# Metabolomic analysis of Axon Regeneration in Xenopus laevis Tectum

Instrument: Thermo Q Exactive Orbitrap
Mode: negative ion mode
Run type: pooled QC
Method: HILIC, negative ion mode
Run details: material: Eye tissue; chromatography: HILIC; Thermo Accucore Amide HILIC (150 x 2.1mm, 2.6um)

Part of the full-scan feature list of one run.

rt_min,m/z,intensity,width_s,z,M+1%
0.33,211.0648,9.7e3,40,-,-
0.33,172.0912,7.8e3,34,-,-
0.33,195.8152,6.3e3,12,-,-
0.33,177.8649,5.7e3,40,-,-
0.33,258.0467,3.7e3,38,-,-
0.33,209.0614,3.0e3,21,-,-
0.33,288.0880,2.9e3,14,-,-
0.33,169.0148,2.1e3,21,-,-
0.33,279.0560,2.1e3,40,-,-
0.33,112.9522,1.6e3,25,-,-
0.33,409.6565,1.4e3,17,-,-
0.33,252.0144,1.3e3,19,-,-
0.33,164.8326,1.3e3,14,-,-
0.33,165.8936,1.3e3,14,-,-
0.33,323.0138,1.2e3,34,-,-
0.33,308.1713,1.0e3,17,-,-
0.33,280.9831,9.9e2,31,-,-
0.33,145.9408,8.8e2,17,-,-
0.33,197.7691,8.3e2,13,-,-
0.36,200.1189,1.9e4,33,1,13
0.36,391.1893,1.2e4,38,1,25
0.36,277.1309,9.2e3,32,-,-
0.36,224.8033,8.1e3,19,-,-
0.36,250.1117,6.4e3,34,1,20
0.36,345.1836,5.7e3,38,1,28
0.36,197.8036,5.5e3,15,-,-
0.36,362.9701,5.0e3,33,-,-
0.36,353.0763,3.2e3,27,-,-
0.36,318.0874,2.6e3,19,-,-
0.36,187.8621,2.6e3,17,-,-
0.36,321.1030,2.2e3,32,-,-
0.36,237.0904,2.2e3,19,-,-
0.36,118.0143,1.9e3,41,-,-
0.36,423.2076,1.8e3,31,-,-
0.36,286.0894,1.8e3,31,-,-
0.36,238.0931,1.7e3,31,-,-
0.36,113.0007,1.6e3,29,-,-
0.36,112.9981,1.5e3,8,-,-
0.36,432.0968,1.5e3,31,-,-
0.36,167.0047,1.4e3,36,-,-
0.36,144.0558,1.4e3,16,-,-
0.36,112.9719,1.3e3,33,-,-
0.36,200.8713,1.3e3,21,-,-
0.36,112.9678,1.2e3,19,-,-
0.36,293.1795,1.2e3,29,-,-
0.36,486.0687,1.1e3,29,-,-
0.36,498.2801,1.1e3,43,-,-
0.36,218.9883,1.1e3,31,-,-
0.36,159.0067,1.0e3,31,-,-
0.36,162.9022,8.8e2,17,-,-
0.40,102.9557,7.9e3,13,-,-
0.40,172.0833,6.6e3,24,-,-
0.40,195.8056,6.1e3,10,-,-
0.40,172.0922,2.7e3,21,-,-
0.40,179.8633,1.6e3,38,-,-
0.40,164.1016,1.3e3,21,-,-
0.40,219.0904,1.3e3,21,-,-
0.40,182.8099,1.2e3,32,-,-
0.40,185.8956,1.2e3,43,-,-
0.40,189.8915,1.1e3,27,-,-
0.40,267.9531,1.1e3,19,-,-
0.40,223.0022,8.3e2,23,-,-
0.43,173.0844,1.2e4,33,-,-
0.43,163.9074,8.3e3,34,-,-
0.43,156.0558,5.8e3,10,-,-
0.43,137.9935,3.5e3,31,-,-
0.43,210.0711,2.2e3,17,-,-
0.43,181.8602,2.0e3,32,-,-
0.43,236.9791,1.7e3,23,-,-
0.43,250.1028,1.6e3,29,-,-
0.43,264.1356,1.6e3,45,-,-
0.43,230.9860,1.5e3,27,-,-
0.43,428.1217,1.4e3,32,-,-
0.43,116.0243,1.4e3,32,-,-
0.43,156.8727,1.3e3,43,-,-
0.43,159.8593,1.3e3,15,-,-
0.43,416.6087,1.3e3,19,-,-
0.43,409.1916,1.1e3,28,-,-
0.43,208.0592,1.0e3,19,-,-
0.43,387.0265,9.6e2,23,-,-
0.43,112.9904,8.6e2,20,-,-
0.46,224.9826,1.2e4,27,-,-
0.46,287.1516,1.1e3,34,-,-
0.46,132.8723,1.1e3,14,-,-
0.50,246.1249,3.1e3,31,-,-
0.50,215.1380,3.1e3,31,-,-
0.50,113.0015,1.6e3,25,-,-
0.50,484.2644,1.5e3,38,-,-
0.50,132.8632,1.2e3,17,-,-
0.53,305.9635,1.6e4,38,1,10
0.53,178.8149,1.1e4,32,-,-
0.53,135.9700,1.1e4,19,-,-
0.53,142.8957,1.1e4,41,-,-
0.53,125.8992,1.0e4,30,-,-
0.53,176.8167,8.6e3,32,-,-
0.53,309.9586,6.4e3,25,-,-
0.53,125.8980,6.3e3,30,-,-
0.53,244.8068,6.1e3,32,-,-
0.53,183.8974,3.5e3,46,-,-
0.53,179.8618,3.4e3,25,-,-
0.53,165.9058,3.4e3,31,-,-
0.53,212.8843,2.2e3,23,-,-
0.53,131.0353,2.1e3,15,-,-
0.53,288.0881,2.1e3,17,-,-
0.53,423.2228,1.9e3,34,-,-
0.53,156.8767,1.6e3,43,-,-
0.53,121.9120,1.5e3,37,-,-
0.53,231.8181,1.4e3,32,-,-
0.53,636.3700,1.3e3,26,-,-
0.53,90.0086,1.3e3,26,-,-
0.53,200.9975,1.3e3,32,-,-
0.53,348.8700,1.1e3,25,-,-
0.53,112.9727,1.1e3,18,-,-
0.53,257.0530,1.0e3,33,-,-
0.53,161.8644,1.0e3,17,-,-
0.53,220.0999,9.7e2,13,-,-
0.56,141.0197,2.9e3,33,-,-
0.56,314.7293,2.3e3,32,-,-
0.56,100.9038,1.5e3,29,-,-
0.56,87.7225,1.1e3,31,-,-
0.59,186.1031,1.8e4,13,1,16
0.59,112.9872,3.8e3,15,-,-
0.59,329.1315,1.4e3,35,-,-
0.59,286.0728,1.3e3,13,-,-
0.62,227.7937,1.1e4,30,-,-
0.62,112.9866,6.6e3,17,-,-
0.62,246.8051,5.7e3,32,-,-
0.62,109.9985,5.5e3,13,-,-
0.62,127.8963,2.9e3,27,-,-
0.62,312.7315,2.9e3,30,-,-
0.62,229.7908,2.0e3,32,-,-
0.62,310.7335,1.8e3,28,-,-
0.62,267.7482,1.7e3,25,-,-
0.62,90.9793,1.7e3,20,-,-
0.62,212.8344,1.5e3,21,-,-
0.62,166.9072,1.2e3,21,-,-
0.62,263.9796,1.0e3,17,-,-
0.62,269.7462,8.3e2,21,-,-
0.62,332.1233,8.1e2,10,-,-
0.66,298.9432,1.8e4,13,-,-
0.66,148.9517,1.1e4,16,-,-
0.66,146.9075,1.8e3,36,-,-
0.66,472.0387,1.8e3,36,-,-
0.66,322.0481,1.6e3,15,-,-
0.66,118.0148,1.5e3,16,-,-
0.69,264.0086,1.6e3,11,-,-
0.69,167.9025,1.4e3,34,-,-
0.69,148.9057,1.2e3,21,-,-
0.72,158.8459,1.1e4,9,-,-
0.75,195.8050,9.2e3,17,-,-
0.75,135.0038,4.8e3,20,-,-
0.75,234.7614,1.7e3,34,-,-
0.75,130.9565,1.0e3,17,-,-
0.75,87.7243,7.8e2,11,-,-
0.78,93.0067,1.3e4,17,-,-
0.78,87.0022,7.2e3,11,-,-
0.78,94.9239,3.0e3,15,-,-
0.78,212.8842,2.9e3,17,-,-
0.78,87.7231,1.3e3,63,-,-
0.78,452.6800,1.1e3,15,-,-
0.81,160.8378,4.2e3,19,-,-
0.81,197.7781,4.1e3,9,-,-
0.81,197.8352,3.2e3,8,-,-
0.81,195.8400,1.5e3,17,-,-
0.81,417.6443,1.2e3,11,-,-
0.84,191.8550,1.1e4,13,-,-
0.84,91.0038,6.4e3,11,-,-
0.84,413.6501,3.9e3,15,-,-
0.84,415.6473,3.1e3,15,-,-
0.84,105.0182,8.2e2,9,-,-
0.86,185.8651,1.9e4,11,-,-
0.86,116.9274,1.6e4,6,-,-
0.86,137.0081,1.5e4,8,-,-
0.86,138.8592,1.3e4,12,-,-
0.86,203.8439,1.2e4,10,-,-
0.86,102.9556,1.1e4,12,-,-
0.86,180.8780,1.0e4,38,-,-
0.86,316.9481,9.9e3,12,-,-
0.86,161.8491,9.7e3,10,-,-
0.86,163.8461,9.4e3,10,-,-
0.86,121.9430,8.5e3,10,-,-
0.86,264.9346,8.5e3,10,-,-
0.86,179.8413,8.0e3,15,-,-
0.86,186.1031,7.4e3,12,-,-
0.86,265.1481,7.4e3,44,1,13
0.86,177.8442,7.1e3,14,-,-
0.86,157.8622,6.9e3,12,-,-
0.86,211.8305,6.3e3,10,-,-
0.86,169.8732,5.9e3,12,-,-
0.86,332.9222,5.2e3,12,-,-
0.86,171.8703,5.2e3,14,-,-
0.86,104.9527,4.8e3,15,-,-
0.86,411.6533,4.3e3,19,-,-
0.86,221.9026,4.2e3,13,-,-
0.86,118.9296,4.2e3,10,-,-
0.86,339.2001,4.0e3,15,-,-
0.86,192.9284,3.9e3,12,-,-
0.86,165.8432,3.6e3,12,-,-
0.86,418.6055,3.6e3,11,-,-
0.86,159.8591,3.4e3,6,-,-
0.86,125.8719,3.3e3,10,-,-
0.86,416.6086,3.2e3,8,-,-
0.86,92.9268,3.1e3,29,-,-
0.86,134.8936,3.0e3,14,-,-
0.86,130.9567,2.8e3,12,-,-
0.86,181.8992,2.6e3,12,-,-
0.86,261.8133,2.5e3,15,-,-
0.86,400.9097,2.5e3,14,-,-
0.86,420.6027,2.3e3,9,-,-
0.86,249.9423,2.2e3,14,-,-
0.86,188.9326,2.2e3,22,-,-
0.86,169.8344,2.2e3,27,-,-
0.86,265.8511,2.1e3,32,-,-
0.86,127.8689,2.1e3,32,-,-
0.86,288.7385,2.0e3,17,-,-
0.86,340.6836,1.9e3,10,-,-
0.86,188.9811,1.9e3,15,-,-
0.86,464.0746,1.8e3,30,-,-
0.86,256.8433,1.8e3,10,-,-
0.86,124.9829,1.7e3,17,-,-
0.86,247.8097,1.7e3,28,-,-
0.86,228.8482,1.6e3,37,-,-
0.86,409.6563,1.4e3,21,-,-
0.86,164.8384,1.3e3,10,-,-
0.86,168.8748,1.2e3,8,-,-
0.86,164.1015,1.1e3,17,-,-
0.86,231.8104,9.6e2,53,-,-
0.91,197.8112,2.0e4,58,-,-
0.91,163.8387,1.7e4,22,-,-
0.91,172.8672,1.6e4,12,-,-
0.91,231.9315,1.5e4,10,-,-
0.91,159.8443,1.3e4,8,-,-
0.91,135.9700,1.1e4,14,-,-
0.91,186.8636,1.1e4,12,-,-
0.91,325.1845,9.6e3,19,1,22
0.91,82.9529,7.7e3,15,-,-
0.91,311.1689,7.5e3,12,1,28
0.91,196.9465,6.9e3,12,-,-
0.91,187.0414,6.9e3,12,-,-
0.91,126.8799,5.5e3,12,-,-
0.91,170.9435,5.5e3,12,-,-
0.91,213.8828,4.5e3,12,-,-
0.91,488.0750,4.2e3,8,-,-
0.91,197.8813,3.7e3,10,-,-
0.91,490.0721,3.4e3,12,-,-
0.91,189.8640,3.2e3,25,-,-
0.91,238.9316,3.1e3,32,-,-
0.91,195.8831,3.1e3,10,-,-
0.91,245.7524,2.8e3,47,-,-
0.91,267.9531,2.8e3,14,-,-
0.91,226.8510,2.6e3,10,-,-
0.91,174.8642,2.4e3,21,-,-
0.91,333.7998,2.3e3,8,-,-
0.91,182.9963,2.2e3,14,-,-
0.91,199.8796,2.0e3,12,-,-
0.91,335.7969,1.8e3,10,-,-
0.91,204.7910,1.5e3,10,-,-
0.91,186.0450,1.3e3,13,-,-
0.91,211.0179,1.2e3,13,-,-
0.91,120.9267,1.1e3,10,-,-
0.94,180.8990,1.8e4,10,-,-
0.94,116.9274,1.0e4,6,-,-
0.94,186.0014,8.4e3,10,-,-
0.94,126.9040,7.7e3,12,-,-
0.94,287.7468,7.2e3,32,-,-
0.94,289.7438,6.5e3,33,-,-
0.94,182.8961,6.0e3,12,-,-
0.94,179.9021,5.8e3,12,-,-
0.94,190.8580,5.6e3,44,-,-
0.94,128.8770,4.3e3,10,-,-
0.94,136.9088,3.6e3,12,-,-
0.94,297.1531,3.3e3,15,-,-
0.94,245.9474,3.3e3,14,-,-
0.94,186.8969,3.0e3,12,-,-
0.94,210.8670,2.7e3,16,-,-
0.94,257.9191,2.6e3,19,-,-
0.94,191.8616,2.4e3,17,-,-
0.94,194.9237,2.3e3,18,-,-
0.94,187.8556,2.3e3,15,-,-
0.94,291.7410,2.2e3,34,-,-
0.94,145.9408,1.9e3,43,-,-
0.94,452.9233,1.8e3,42,-,-
0.94,153.8991,1.6e3,17,-,-
0.94,316.8747,1.5e3,26,-,-
0.94,315.7343,1.4e3,45,-,-
0.94,195.7956,1.4e3,25,-,-
0.94,254.9057,1.3e3,20,-,-
0.94,87.7255,1.3e3,30,-,-
0.94,468.8971,1.2e3,20,-,-
0.94,150.0023,1.0e3,15,-,-
0.94,992.6703,7.6e2,15,-,-
0.97,197.8833,1.4e3,14,-,-
1.06,102.9556,1.2e4,15,-,-
1.06,161.8749,7.7e3,37,-,-
1.06,143.8642,7.2e3,32,-,-
1.06,258.9161,6.5e3,10,-,-
1.06,112.9816,4.4e3,20,-,-
1.06,183.8477,4.2e3,32,-,-
1.06,238.8581,2.9e3,23,-,-
1.06,185.8447,2.6e3,22,-,-
1.06,188.8576,2.6e3,13,-,-
1.06,789.5235,1.3e3,30,-,-
1.06,139.8718,1.3e3,22,-,-
1.06,254.8463,1.1e3,53,-,-
1.06,789.4977,9.2e2,13,-,-
1.06,536.8845,8.2e2,9,-,-
1.09,186.0014,1.5e4,11,-,-
1.09,135.9700,9.1e3,7,-,-
1.09,189.9310,7.7e3,18,-,-
1.09,146.9377,5.7e3,10,-,-
1.09,159.8444,5.7e3,16,-,-
1.09,384.9359,3.7e3,20,-,-
1.09,248.8872,3.7e3,15,-,-
1.09,332.0911,3.5e3,8,-,-
1.09,197.7326,3.3e3,20,-,-
1.09,195.7370,2.8e3,25,-,-
1.09,240.8552,2.3e3,20,-,-
1.09,125.8718,2.1e3,24,-,-
1.09,219.8447,2.1e3,11,-,-
1.09,195.8356,2.0e3,15,-,-
1.09,87.7247,1.9e3,31,-,-
1.09,197.7943,1.8e3,27,-,-
1.09,181.8384,1.8e3,41,-,-
1.09,342.1196,1.7e3,13,-,-
1.09,326.9037,1.6e3,15,-,-
1.09,199.8136,1.6e3,31,-,-
1.09,199.7284,1.5e3,39,-,-
1.09,117.9276,1.1e3,15,-,-
1.09,195.8486,8.4e2,23,-,-
1.09,441.4259,6.0e2,20,-,-
1.13,197.8030,1.9e4,18,-,-
1.13,112.9714,1.4e3,20,-,-
1.16,197.7968,2.2e3,16,-,-
1.19,259.8164,2.0e4,18,-,-
1.19,195.8059,2.0e4,38,-,-
1.19,161.8491,9.0e3,18,-,-
1.19,163.8462,8.0e3,20,-,-
1.19,256.8220,3.7e3,24,-,-
1.19,258.8191,3.6e3,18,-,-
1.19,253.8269,3.2e3,32,-,-
1.19,195.8378,2.8e3,24,-,-
1.19,199.8807,1.6e3,27,-,-
1.19,199.8343,1.6e3,27,-,-
1.19,112.9737,1.6e3,20,-,-
1.19,224.8079,1.0e3,19,-,-
1.22,159.8592,3.6e3,10,-,-
1.22,195.7814,3.1e3,15,-,-
1.22,221.8522,2.9e3,15,-,-
1.22,297.8693,1.8e3,17,-,-
1.22,199.7745,1.8e3,27,-,-
1.22,280.9086,1.5e3,53,-,-
1.22,228.8457,1.3e3,41,-,-
1.22,171.8307,1.3e3,13,-,-
1.22,237.8614,1.2e3,17,-,-
1.22,299.8663,1.1e3,17,-,-
1.22,267.8481,9.6e2,13,-,-
1.22,789.5332,8.4e2,15,-,-
1.22,993.4630,7.6e2,12,-,-
1.25,162.9816,1.8e4,12,-,-
1.25,275.8243,7.2e3,18,-,-
1.25,180.8779,3.1e3,11,-,-
1.25,498.2800,1.3e3,16,-,-
1.28,186.0014,2.0e4,7,1,4
1.28,188.8609,1.7e4,32,-,-
1.28,224.8033,1.6e4,37,-,-
1.28,195.8067,1.6e4,33,-,-
1.28,159.8779,1.5e4,30,-,-
1.28,112.9823,1.3e4,20,-,-
1.28,148.0065,1.3e4,8,-,-
1.28,199.7997,1.3e4,31,-,-
1.28,141.8671,1.2e4,37,-,-
1.28,186.8971,1.1e4,14,-,-
1.28,195.8165,1.1e4,25,-,-
1.28,202.8021,1.0e4,47,-,-
1.28,116.9274,8.7e3,18,-,-
1.28,175.9806,8.4e3,12,-,-
1.28,144.9225,7.3e3,20,-,-
1.28,157.8622,7.1e3,18,-,-
1.28,179.8414,6.8e3,29,-,-
1.28,226.8014,6.7e3,37,-,-
1.28,159.8686,6.0e3,19,-,-
1.28,211.8305,5.7e3,22,-,-
1.28,138.0046,4.8e3,18,-,-
1.28,216.8799,4.5e3,9,-,-
1.28,169.8328,4.4e3,17,-,-
1.28,176.8363,4.2e3,19,-,-
1.28,219.8551,3.8e3,20,-,-
1.28,248.9219,3.7e3,11,-,-
1.28,178.8333,3.6e3,21,-,-
1.28,159.8860,3.3e3,9,-,-
1.28,167.9310,3.2e3,18,-,-
1.28,122.8930,3.1e3,25,-,-
1.28,234.8556,3.1e3,16,-,-
1.28,275.8454,2.9e3,16,-,-
1.28,153.8678,2.8e3,10,-,-
1.28,228.7985,2.7e3,31,-,-
1.28,277.8424,2.6e3,14,-,-
1.28,288.0883,2.4e3,14,-,-
1.28,195.8851,2.3e3,15,-,-
1.28,359.1101,2.1e3,19,-,-
